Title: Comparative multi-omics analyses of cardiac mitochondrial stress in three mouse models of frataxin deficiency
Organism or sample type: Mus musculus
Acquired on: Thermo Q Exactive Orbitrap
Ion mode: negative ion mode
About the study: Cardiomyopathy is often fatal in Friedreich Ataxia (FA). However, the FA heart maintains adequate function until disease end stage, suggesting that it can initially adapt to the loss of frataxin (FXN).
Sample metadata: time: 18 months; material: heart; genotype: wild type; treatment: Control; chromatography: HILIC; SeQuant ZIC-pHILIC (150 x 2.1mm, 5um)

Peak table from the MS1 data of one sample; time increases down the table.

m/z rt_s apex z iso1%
394.906 997 3.4e4 - -
350.861 999 5.9e4 1 28
196.984 999 4.3e4 - -
192.911 1001 2.2e5 - -
273.883 1001 1.3e5 - -
136.892 1001 1.1e5 - -
274.881 1001 5.9e4 - -
294.831 1001 3.3e4 - -
119.031 1001 3.2e4 - -
196.903 1003 1.7e5 - -
216.854 1003 9.5e4 - -
135.895 1003 4.2e4 - -
141.011 1003 2.7e4 - -
114.934 1004 1.0e5 - -
352.105 1005 3.7e4 - -
136.040 1008 8.9e4 - -
116.934 1009 3.1e4 - -
235.954 1012 9.3e4 - -
119.031 1012 3.1e4 - -
177.034 1015 2.9e4 - -
260.976 1019 1.2e5 - -
119.031 1022 3.7e4 - -
116.934 1023 2.7e4 - -
124.007 1026 3.0e5 - -
364.961 1026 7.4e4 - -
446.964 1026 4.1e4 - -
116.934 1027 2.9e4 - -
177.032 1030 3.9e4 - -
372.014 1031 2.9e4 - -
92.034 1031 2.7e4 - -
141.023 1034 4.2e4 - -
117.929 1036 2.5e5 - -
263.013 1036 8.9e4 - -
118.927 1036 6.7e4 - -
282.958 1038 1.1e5 - -
165.067 1038 2.5e4 - -
141.022 1040 4.6e4 - -
142.020 1042 2.6e5 - -
122.025 1042 2.0e5 - -
180.017 1042 6.1e4 - -
150.001 1042 3.0e4 - -
143.021 1044 5.5e4 - -
119.031 1044 2.9e4 - -
427.018 1044 2.4e4 - -
391.021 1046 4.4e4 - -
469.029 1046 3.4e4 - -
223.029 1046 2.6e4 - -
116.934 1047 2.9e4 - -
222.028 1050 1.0e5 - -
365.032 1050 3.0e4 - -
119.039 1051 4.9e4 - -
119.030 1053 2.9e4 - -
127.001 1054 4.1e4 - -
150.001 1054 3.1e4 - -
124.040 1055 2.6e5 - -
239.140 1055 4.7e4 - -
112.937 1057 9.1e4 - -
232.979 1057 7.6e4 - -
141.012 1059 2.8e4 - -
291.027 1061 3.1e4 - -
181.009 1065 1.2e5 - -
174.955 1065 2.8e4 - -
154.947 1065 2.7e4 - -
137.004 1066 2.1e5 - -
299.002 1066 3.6e4 - -
143.991 1067 7.8e4 - -
142.996 1067 5.0e4 - -
118.970 1067 3.7e4 - -
286.974 1067 3.5e4 - -
416.972 1067 2.6e4 - -
263.035 1069 1.7e5 1 11
256.992 1069 1.2e5 - -
146.966 1070 2.1e5 - -
100.986 1070 4.2e4 - -
119.039 1070 3.0e4 - -
232.925 1070 2.5e4 - -
172.970 1070 2.4e4 - -
204.971 1071 5.8e4 - -
434.928 1071 4.0e4 - -
223.020 1073 2.7e5 - -
328.984 1073 5.8e4 - -
214.981 1074 7.3e4 - -
374.961 1074 3.0e4 - -
368.977 1074 2.9e4 - -
172.958 1076 3.4e5 - -
168.005 1076 4.4e4 - -
261.017 1076 3.7e4 - -
516.932 1076 3.3e4 - -
150.001 1076 2.6e4 - -
246.981 1077 1.1e5 - -
292.958 1077 7.1e4 - -
305.023 1078 1.5e5 - -
116.973 1078 1.0e5 - -
387.026 1078 7.3e4 - -
345.016 1078 5.7e4 - -
410.987 1078 4.1e4 - -
388.892 1078 3.6e4 - -
452.939 1078 3.6e4 - -
101.981 1078 2.7e4 - -
283.029 1081 6.5e4 - -
119.025 1081 3.8e4 - -
103.004 1082 2.3e5 - -
88.988 1082 9.9e4 - -
103.999 1082 9.8e4 - -
149.009 1082 5.3e4 - -
148.025 1082 3.7e4 - -
118.999 1082 3.3e4 - -
76.012 1082 3.1e4 - -
124.004 1084 3.8e4 - -
138.980 1085 3.1e4 - -
154.975 1089 1.7e5 - -
92.011 1091 2.8e5 - -
199.001 1091 2.9e4 - -
153.991 1092 6.0e4 - -
134.895 1092 3.6e4 - -
260.976 1095 5.5e4 - -
124.007 1096 1.2e5 - -
171.006 1097 2.5e4 - -
73.017 1099 7.7e4 - -
201.906 1103 4.2e4 - -
161.914 1103 3.2e4 - -
186.958 1103 2.5e4 - -
393.093 1103 2.5e4 - -
159.965 1106 3.1e4 - -
176.936 1107 2.5e4 - -
94.981 1108 1.9e5 - -
200.955 1108 3.2e4 - -
142.999 1108 2.7e4 - -
146.013 1108 2.4e4 - -
395.090 1110 3.4e4 - -
183.984 1110 3.1e4 - -
139.004 1110 3.0e4 - -
174.947 1111 4.2e4 - -
184.986 1111 3.1e4 - -
118.952 1111 2.7e4 - -
101.981 1113 8.8e4 - -
124.004 1113 5.4e4 - -
256.991 1113 4.1e4 - -
181.947 1114 1.7e5 - -
114.936 1114 1.6e5 - -
137.004 1114 1.5e5 - -
191.020 1114 1.1e5 - -
250.948 1114 8.4e4 - -
116.934 1114 7.7e4 - -
255.233 1114 7.6e4 - -
100.986 1114 7.4e4 - -
263.035 1114 7.3e4 - -
172.970 1114 6.7e4 - -
426.022 1114 5.9e4 - -
328.925 1114 5.8e4 - -
204.971 1114 5.8e4 - -
119.947 1114 4.6e4 - -
214.981 1114 4.5e4 - -
199.170 1114 4.3e4 - -
78.959 1114 4.2e4 - -
216.928 1114 4.2e4 - -
182.989 1114 4.1e4 - -
176.984 1114 4.0e4 - -
194.946 1114 4.0e4 - -
173.009 1114 3.5e4 - -
338.988 1114 3.5e4 - -
87.045 1114 3.4e4 - -
263.950 1114 2.9e4 - -
147.947 1114 2.9e4 - -
242.985 1114 2.6e4 - -
227.202 1114 2.5e4 - -
135.945 1114 2.5e4 - -
285.932 1114 2.5e4 - -
143.991 1115 1.1e5 - -
270.102 1115 9.5e4 - -
166.054 1115 4.4e4 - -
249.956 1115 3.1e4 - -
207.945 1115 2.7e4 - -
164.978 1118 3.3e4 - -
98.036 1119 3.3e5 - -
115.004 1119 2.9e5 - -
131.036 1119 2.3e5 - -
124.004 1119 1.1e5 - -
137.055 1119 9.9e4 - -
146.072 1119 5.4e4 - -
84.022 1119 5.1e4 - -
107.038 1119 4.8e4 - -
161.083 1119 3.7e4 - -
96.057 1121 5.7e4 - -
77.014 1121 4.6e4 - -
150.017 1123 5.4e4 - -
113.996 1123 5.2e4 - -
218.042 1123 4.6e4 - -
148.025 1124 2.1e5 - -
232.975 1124 1.7e5 - -
291.989 1124 6.0e4 - -
182.021 1124 4.5e4 - -
156.030 1126 3.2e5 - -
87.020 1126 2.9e5 - -
249.978 1126 1.6e5 - -
158.009 1126 1.4e5 - -
188.020 1126 8.4e4 - -
77.014 1126 7.6e4 - -
203.031 1126 7.3e4 - -
159.010 1126 5.7e4 - -
257.053 1126 5.3e4 - -
215.031 1126 5.2e4 - -
236.079 1126 5.1e4 - -
101.007 1126 5.0e4 - -
157.012 1126 4.8e4 - -
226.083 1126 4.6e4 - -
89.014 1126 4.5e4 - -
170.010 1126 4.4e4 - -
81.009 1126 4.4e4 - -
134.010 1126 4.0e4 - -
99.021 1126 3.9e4 - -
158.021 1127 6.3e4 - -
164.020 1127 6.1e4 - -
234.976 1128 2.4e5 - -
217.003 1128 1.6e5 - -
236.971 1128 7.2e4 - -
157.971 1128 5.4e4 - -
268.069 1128 4.3e4 - -
255.074 1128 4.2e4 - -
258.073 1128 3.5e4 - -
131.036 1130 3.0e5 - -
124.004 1130 1.8e5 - -
96.020 1130 1.6e5 - -
199.036 1130 9.2e4 - -
205.046 1130 5.2e4 - -
204.026 1130 5.2e4 - -
299.063 1130 4.1e4 - -
161.009 1130 3.9e4 - -
234.063 1130 3.7e4 - -
140.994 1130 3.6e4 - -
100.016 1130 3.5e4 - -
222.088 1130 3.3e4 - -
74.020 1130 3.3e4 - -
90.010 1131 1.4e5 - -
122.072 1131 4.9e4 - -
188.031 1132 8.6e4 - -
87.045 1132 4.4e4 - -
100.016 1132 3.8e4 - -
202.036 1132 3.6e4 - -
118.999 1137 3.4e5 - -
172.025 1137 3.0e5 - -
127.999 1137 2.6e5 - -
115.999 1137 1.6e5 - -
100.988 1137 1.5e5 - -
146.009 1137 1.5e5 - -
130.999 1137 1.2e5 - -
104.007 1137 7.2e4 - -
176.020 1137 7.0e4 - -
146.994 1137 5.3e4 - -
141.042 1140 8.9e4 - -
134.000 1140 8.1e4 - -
97.012 1140 7.8e4 - -
120.029 1140 7.6e4 - -
212.031 1140 6.8e4 - -
269.053 1140 6.8e4 - -
178.026 1143 1.6e5 - -
214.047 1143 1.2e5 - -
181.026 1143 1.0e5 - -
169.037 1143 9.4e4 - -
217.046 1143 9.3e4 - -
234.063 1143 9.3e4 - -
167.065 1143 8.7e4 - -
215.068 1143 8.5e4 - -
213.052 1143 8.3e4 - -
262.094 1143 8.1e4 - -
265.058 1143 7.9e4 - -
247.084 1143 7.8e4 - -
153.078 1143 7.7e4 - -
121.024 1143 6.5e4 - -
215.010 1143 6.4e4 - -
106.015 1143 6.3e4 - -
143.010 1144 1.7e5 - -
155.010 1144 1.7e5 - -
228.063 1144 1.2e5 - -
226.047 1144 9.8e4 - -
98.001 1144 9.3e4 - -
140.010 1144 8.0e4 - -
229.047 1144 5.4e4 - -
201.026 1146 3.5e5 - -
81.046 1146 2.5e5 - -
118.005 1146 2.2e5 - -
106.017 1146 2.0e5 - -
121.028 1146 2.0e5 - -
142.020 1146 1.7e5 - -
99.006 1146 1.7e5 - -
101.983 1146 1.5e5 - -
139.062 1146 1.5e5 - -
126.056 1146 1.4e5 - -
186.052 1146 1.4e5 - -
172.958 1146 1.4e5 - -
163.026 1146 1.4e5 - -
215.057 1146 1.3e5 - -
215.042 1146 1.2e5 - -
122.072 1146 1.2e5 - -
201.042 1146 9.9e4 - -
84.022 1146 9.8e4 - -
139.034 1146 9.4e4 - -
222.052 1146 9.0e4 - -
83.028 1146 9.0e4 - -
199.047 1146 8.7e4 - -
124.060 1146 8.4e4 - -
208.084 1146 8.1e4 - -
162.042 1146 8.0e4 - -
213.063 1146 7.9e4 - -
169.073 1146 7.9e4 - -
214.083 1146 7.7e4 - -
155.066 1146 7.6e4 - -
106.045 1146 7.6e4 - -
111.028 1146 6.4e4 - -
94.030 1148 3.4e5 - -
131.046 1148 3.3e5 - -
90.010 1148 2.7e5 - -
183.041 1148 2.6e5 - -
198.052 1148 2.5e5 - -
142.051 1148 2.4e5 - -
159.041 1148 2.4e5 - -
146.046 1148 1.6e5 - -
158.057 1148 1.6e5 - -
112.023 1148 1.5e5 - -
104.035 1148 1.5e5 - -
196.036 1148 1.5e5 - -
148.015 1148 1.5e5 - -
179.046 1148 1.4e5 - -
174.041 1148 1.4e5 - -
144.041 1148 1.1e5 - -
170.065 1148 1.0e5 - -
175.025 1148 1.0e5 - -
106.005 1148 9.0e4 - -
93.029 1148 8.9e4 - -
226.083 1148 8.8e4 - -
208.036 1148 8.7e4 - -
170.046 1148 8.7e4 - -
136.999 1148 8.5e4 - -
118.051 1148 8.0e4 - -
156.078 1148 7.9e4 - -
175.036 1148 7.6e4 - -
189.052 1148 7.2e4 - -
157.025 1149 2.9e5 - -
169.025 1149 2.7e5 - -
145.025 1149 2.3e5 - -
124.004 1149 2.2e5 - -
96.020 1149 2.1e5 - -
100.999 1149 2.0e5 - -
124.999 1149 1.9e5 - -
122.000 1149 1.9e5 - -
80.002 1149 1.8e5 - -
158.046 1149 1.8e5 - -
184.036 1149 1.7e5 - -
128.010 1149 1.7e5 - -
187.036 1149 1.5e5 - -
103.018 1149 1.1e5 - -
105.009 1149 1.0e5 - -
107.997 1149 8.4e4 - -
244.058 1149 8.4e4 - -
152.010 1149 8.3e4 - -
223.047 1149 8.3e4 - -
156.050 1149 7.6e4 - -
96.045 1149 7.0e4 - -
86.001 1149 6.5e4 - -
83.001 1150 3.0e5 - -
142.014 1150 2.6e5 - -
103.015 1150 2.5e5 - -
210.052 1150 2.1e5 - -
138.039 1150 1.7e5 - -
107.013 1150 1.5e5 - -
109.015 1150 1.5e5 - -
71.014 1150 1.1e5 - -
253.058 1150 1.1e5 - -
201.052 1150 1.1e5 - -
129.067 1150 1.0e5 - -
76.004 1150 7.4e4 - -
151.040 1150 7.3e4 - -
